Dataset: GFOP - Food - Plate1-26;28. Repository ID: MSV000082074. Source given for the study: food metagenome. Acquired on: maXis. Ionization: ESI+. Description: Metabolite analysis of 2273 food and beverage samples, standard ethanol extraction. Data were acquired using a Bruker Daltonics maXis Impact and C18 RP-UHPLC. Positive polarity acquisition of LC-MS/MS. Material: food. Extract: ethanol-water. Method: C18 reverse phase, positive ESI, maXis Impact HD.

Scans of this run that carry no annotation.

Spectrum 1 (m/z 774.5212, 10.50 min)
strong (>30%): 184.073
medium (5-30%): 148.997 185.077 195.002 631.571 651.534 771.493 772.593
weak (<5%): 87.044 475.279 533.325 601.514 629.550 653.550

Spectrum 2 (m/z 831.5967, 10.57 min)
strong (>30%): 148.996 175.132 184.074 447.292 505.338 705.581 831.586
medium (5-30%): 117.092 389.253 563.376 621.422 679.459 706.584 737.502

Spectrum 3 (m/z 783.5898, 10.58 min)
strong (>30%): 184.073 657.582
medium (5-30%): 658.584
weak (<5%): 185.076 597.487 659.588

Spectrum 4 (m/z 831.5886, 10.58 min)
strong (>30%): 148.997 389.249 447.294 563.376 705.580 706.577 831.587
medium (5-30%): 117.091 184.076 505.334 621.421 683.600 737.505 795.547

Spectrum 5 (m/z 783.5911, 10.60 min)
strong (>30%): 184.074 657.583
medium (5-30%): 658.585
weak (<5%): 183.042 185.075 261.221 597.487 659.589

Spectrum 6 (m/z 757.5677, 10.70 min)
strong (>30%): 184.073 631.565
medium (5-30%): 183.041 369.338 573.492 629.551 630.553 632.569 755.457
weak (<5%): 95.087 263.238 335.253 575.497 633.575

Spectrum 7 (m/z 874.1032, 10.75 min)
strong (>30%): 874.102
medium (5-30%): 872.597
weak (<5%): 157.124 186.124 447.289 563.368 621.422 795.552 853.576

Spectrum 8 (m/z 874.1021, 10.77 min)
strong (>30%): 874.103
medium (5-30%): 872.588
weak (<5%): 389.250 447.292 505.330 563.388 621.413 657.585 684.591 685.601 795.552 853.590

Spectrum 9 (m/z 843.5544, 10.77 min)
strong (>30%): 843.554
medium (5-30%): 657.579 658.585
weak (<5%): 200.122 261.225 337.146 533.335 591.370 597.492 649.416 659.589 707.456 821.055 841.580

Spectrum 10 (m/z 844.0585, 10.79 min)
strong (>30%): 844.058
medium (5-30%): 657.585
weak (<5%): 261.221 397.362 417.245 591.375 649.422 658.591 659.592 765.502 766.499 820.547 821.034 841.564

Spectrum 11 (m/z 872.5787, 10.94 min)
strong (>30%): 872.576
weak (<5%): 87.047 335.149 417.245 475.288 533.334 591.367 649.429 683.604 684.601 823.541 849.579 850.079 870.599

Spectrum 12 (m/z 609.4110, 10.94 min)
strong (>30%): 609.408
medium (5-30%): 280.265 299.307 310.319 563.552 607.527

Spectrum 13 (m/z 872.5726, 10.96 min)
strong (>30%): 872.577
weak (<5%): 200.121 417.251 475.278 533.326 591.372 649.412 683.593 684.601 765.496 823.533 849.576 850.092 870.589

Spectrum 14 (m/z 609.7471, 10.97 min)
strong (>30%): 609.746
medium (5-30%): 607.539
weak (<5%): 280.263 447.293 606.425

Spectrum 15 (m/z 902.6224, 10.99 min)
strong (>30%): 902.621
weak (<5%): 124.086 186.124 389.255 563.375 621.423 657.585 679.456 735.490 738.507 795.547

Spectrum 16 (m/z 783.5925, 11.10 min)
strong (>30%): 184.073 657.584 658.586
medium (5-30%): 148.997 183.041 201.052 261.223 317.251 335.260 397.364 597.485 659.589 780.557
weak (<5%): 121.101

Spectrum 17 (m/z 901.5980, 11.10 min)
strong (>30%): 901.597
weak (<5%): 87.045 316.210 417.249 475.281 476.292 533.332 534.332 591.371 657.580 707.458 823.543 881.593 899.627

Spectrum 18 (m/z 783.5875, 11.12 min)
strong (>30%): 184.074 657.583 658.586
medium (5-30%): 135.117 148.996 183.042 261.223 335.258 397.368 597.489 659.589
weak (<5%): 121.101 317.247 780.577

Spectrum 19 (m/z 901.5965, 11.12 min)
strong (>30%): 901.598
weak (<5%): 87.044 157.122 417.248 475.284 533.332 591.367 649.415 650.405 765.499 823.535 879.603 899.114 899.617

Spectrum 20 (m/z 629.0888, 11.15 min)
strong (>30%): 629.093
medium (5-30%): 447.300 467.309 505.331 513.252
weak (<5%): 380.244

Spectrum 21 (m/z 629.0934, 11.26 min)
strong (>30%): 629.092
weak (<5%): 438.281

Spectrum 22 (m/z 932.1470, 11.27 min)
strong (>30%): 930.618 932.142

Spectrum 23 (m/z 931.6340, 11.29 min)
strong (>30%): 931.631
weak (<5%): 157.121 229.143 591.385 908.139 929.133

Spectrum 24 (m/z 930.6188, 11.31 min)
strong (>30%): 930.619
weak (<5%): 87.045 99.080 117.091 417.243 592.380 649.412 707.453 708.464 765.498 823.536 881.581 907.613 928.648

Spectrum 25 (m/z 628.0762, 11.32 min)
strong (>30%): 628.073
medium (5-30%): 624.376 625.027 625.314 625.395

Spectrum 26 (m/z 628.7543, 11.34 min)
strong (>30%): 628.756
medium (5-30%): 612.732 625.310 625.386
weak (<5%): 613.078 613.403

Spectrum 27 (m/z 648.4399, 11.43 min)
strong (>30%): 648.439
weak (<5%): 447.293 563.378

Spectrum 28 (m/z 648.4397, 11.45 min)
strong (>30%): 648.441
weak (<5%): 282.308 389.254 487.360 632.755

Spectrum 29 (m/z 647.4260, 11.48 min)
strong (>30%): 647.424
medium (5-30%): 438.283 447.288 632.090 632.413
weak (<5%): 409.766 467.312 475.290 564.380 633.083 641.951

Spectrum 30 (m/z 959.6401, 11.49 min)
strong (>30%): 959.638
weak (<5%): 417.254 765.482 882.583 957.654
